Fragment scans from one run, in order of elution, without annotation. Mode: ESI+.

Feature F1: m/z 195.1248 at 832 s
peak_mz | 84.9584 | 85.9456 | 90.9476 | 96.0485 | 107.0510 | 107.0860 | 109.9553 | 126.9731 | 131.0038 | 132.9405 | 135.0461 | 136.0474 | 142.9849 | 145.0174 | 170.9109 | 170.9769 | 177.8678 | 180.9118
Int. | 10 | 29 | 10 | 14 | 36 | 11 | 9 | 16 | 18 | 19 | 100 | 12 | 11 | 12 | 11 | 13 | 15 | 12

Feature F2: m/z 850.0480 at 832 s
peak_mz | 92.0323 | 95.0118 | 161.0341 | 182.9695 | 185.9517 | 243.9400 | 245.9372 | 246.9227 | 247.9344 | 266.9129 | 299.9296 | 359.9912 | 471.9545 | 675.9840 | 676.9857 | 808.0016 | 808.9982 | 810.0129
Int. | 9 | 8 | 8 | 7 | 9 | 9 | 18 | 13 | 12 | 13 | 12 | 8 | 8 | 7 | 14 | 100 | 20 | 8

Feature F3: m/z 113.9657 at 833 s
peak_mz | 90.9496 | 100.9458 | 108.9605 | 113.9673
Int. | 100 | 12 | 55 | 7

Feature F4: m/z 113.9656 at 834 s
peak_mz | 90.9496 | 100.9449 | 108.9598 | 113.9654
Int. | 100 | 13 | 61 | 6

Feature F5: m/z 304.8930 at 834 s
peak_mz | 108.9612 | 111.8698 | 177.8654 | 179.8845 | 180.8896 | 181.8938 | 190.8726 | 195.8767 | 197.8932 | 198.9002 | 208.8853 | 211.8932 | 213.8859 | 214.8933 | 215.9026 | 226.8953 | 231.8966 | 253.8827
Int. | 16 | 19 | 26 | 16 | 45 | 25 | 19 | 15 | 15 | 76 | 39 | 15 | 68 | 40 | 68 | 100 | 33 | 35

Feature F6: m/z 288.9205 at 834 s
peak_mz | 84.9608 | 131.9749 | 137.9610 | 180.8891 | 182.9225 | 197.8908 | 198.8968 | 199.9269 | 208.8868 | 214.8913 | 218.8777 | 219.8783 | 226.8955 | 227.8884 | 234.0776 | 237.9083 | 254.8879 | 282.8858
Int. | 63 | 24 | 18 | 19 | 18 | 31 | 32 | 23 | 40 | 17 | 25 | 21 | 100 | 15 | 15 | 25 | 14 | 18

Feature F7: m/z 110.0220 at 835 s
peak_mz | 84.0055 | 86.0080 | 87.0067 | 90.9491 | 95.0148 | 96.0115 | 97.0131 | 97.9549 | 99.9506 | 105.0156 | 106.0158
Int. | 3 | 11 | 73 | 10 | 6 | 100 | 4 | 3 | 6 | 12 | 5

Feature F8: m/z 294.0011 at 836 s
peak_mz | 102.9737 | 115.9648 | 118.9459 | 157.0000 | 206.9819 | 207.9823 | 208.9837 | 222.9832 | 224.8644 | 224.9829 | 226.8547 | 243.8581 | 246.0256 | 250.9730 | 251.9772 | 252.9746 | 254.1393 | 271.8481
Int. | 28 | 14 | 9 | 8 | 41 | 27 | 100 | 11 | 9 | 25 | 10 | 9 | 9 | 12 | 10 | 25 | 8 | 8

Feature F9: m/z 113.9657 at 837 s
peak_mz | 86.0627 | 89.9514 | 90.9497 | 100.9453 | 108.9599 | 113.9658
Int. | 2 | 2 | 100 | 11 | 49 | 4

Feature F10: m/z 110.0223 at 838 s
peak_mz | 78.0004 | 84.0046 | 86.0080 | 87.0067 | 90.9496 | 95.0141 | 96.0117 | 97.0120 | 99.9488 | 105.0164 | 106.0174
Int. | 5 | 4 | 6 | 80 | 14 | 7 | 100 | 7 | 7 | 11 | 3

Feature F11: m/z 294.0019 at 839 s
peak_mz | 90.9518 | 102.9452 | 108.9634 | 133.9709 | 180.8929 | 188.9072 | 206.9825 | 207.9833 | 208.9875 | 215.9051 | 224.9779 | 226.8930 | 250.9768 | 251.9707 | 252.9761 | 266.9128 | 276.0092 | 285.0834
Int. | 10 | 11 | 20 | 21 | 19 | 10 | 46 | 53 | 100 | 12 | 12 | 10 | 16 | 30 | 54 | 17 | 10 | 11

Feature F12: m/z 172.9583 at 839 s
peak_mz | 74.9345 | 78.9982 | 84.9637 | 89.9431 | 90.9049 | 108.9149 | 108.9655 | 113.9646 | 116.9735 | 122.0215 | 122.0471 | 125.9637 | 126.9662 | 130.9678 | 131.9761 | 148.9774 | 149.9394 | 150.0184
Int. | 18 | 15 | 23 | 20 | 100 | 72 | 14 | 26 | 18 | 91 | 14 | 37 | 14 | 25 | 13 | 44 | 39 | 19

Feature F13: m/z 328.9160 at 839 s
peak_mz | 84.9621 | 88.9769 | 166.9445 | 172.8779 | 180.8908 | 190.8772 | 198.8996 | 202.9704 | 208.8887 | 215.9012 | 217.9563 | 224.9007 | 225.8967 | 226.8969 | 252.8949 | 254.8910 | 262.8093 | 282.8875
Int. | 23 | 14 | 14 | 12 | 12 | 27 | 37 | 22 | 17 | 26 | 12 | 26 | 22 | 100 | 13 | 22 | 12 | 31

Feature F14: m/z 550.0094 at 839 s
peak_mz | 74.9349 | 90.9513 | 95.0132 | 108.9612 | 113.9629 | 115.9620 | 117.9617 | 131.9767 | 133.9731 | 151.9808 | 153.9872 | 173.9951 | 185.9465 | 212.9167 | 246.9195 | 247.9359 | 265.9510 | 299.9311
Int. | 31 | 20 | 18 | 37 | 11 | 68 | 11 | 30 | 100 | 33 | 13 | 13 | 16 | 18 | 33 | 33 | 12 | 12

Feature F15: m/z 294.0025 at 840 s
peak_mz | 84.9491 | 90.9507 | 102.9746 | 115.9621 | 125.9965 | 133.9703 | 151.9847 | 180.8932 | 206.9859 | 207.9822 | 208.9869 | 215.8960 | 216.8671 | 222.9764 | 225.9207 | 250.9736 | 251.9742 | 252.9775
Int. | 15 | 41 | 26 | 15 | 22 | 20 | 16 | 17 | 88 | 39 | 100 | 21 | 23 | 28 | 17 | 21 | 34 | 71

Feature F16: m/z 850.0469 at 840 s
peak_mz | 170.0069 | 193.9971 | 243.9415 | 245.9386 | 248.9188 | 264.8219 | 299.9394 | 317.9359 | 319.9336 | 431.9543 | 519.0681 | 523.9531 | 553.6741 | 573.0590 | 671.6290 | 675.9831 | 807.9998 | 809.0031
Int. | 7 | 8 | 10 | 16 | 12 | 7 | 11 | 17 | 18 | 14 | 8 | 7 | 7 | 8 | 8 | 13 | 100 | 14

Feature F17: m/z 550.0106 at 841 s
peak_mz | 74.9314 | 90.9495 | 95.0113 | 108.9593 | 113.9671 | 115.9642 | 121.0373 | 128.9683 | 133.9712 | 151.9859 | 166.0317 | 183.9559 | 246.9230 | 247.9343 | 265.9455 | 268.9301 | 321.9270 | 526.9921
Int. | 14 | 41 | 18 | 29 | 17 | 94 | 14 | 23 | 100 | 38 | 20 | 34 | 40 | 41 | 14 | 15 | 14 | 51

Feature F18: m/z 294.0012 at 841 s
peak_mz | 145.0725 | 149.9809 | 151.9980 | 164.8947 | 206.9822 | 207.9798 | 208.9865 | 213.9085 | 223.9745 | 224.9812 | 226.8967 | 231.8559 | 245.2742 | 251.9775 | 252.9799 | 253.9763 | 270.8412 | 279.8314
Int. | 15 | 13 | 12 | 16 | 40 | 41 | 100 | 15 | 14 | 16 | 25 | 23 | 13 | 17 | 21 | 11 | 15 | 12

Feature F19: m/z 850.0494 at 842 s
peak_mz | 92.0329 | 120.9826 | 155.9932 | 232.9270 | 245.9374 | 292.9466 | 299.9279 | 317.9372 | 320.9212 | 339.9392 | 451.9621 | 530.3503 | 675.9854 | 756.0078 | 764.8631 | 808.0103 | 808.9947 | 850.0598
Int. | 18 | 10 | 12 | 10 | 19 | 9 | 9 | 12 | 11 | 11 | 9 | 10 | 24 | 8 | 8 | 100 | 16 | 13

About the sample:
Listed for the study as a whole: Mus musculus, Trypanosoma cruzi
Instrument: maXis
Dataset: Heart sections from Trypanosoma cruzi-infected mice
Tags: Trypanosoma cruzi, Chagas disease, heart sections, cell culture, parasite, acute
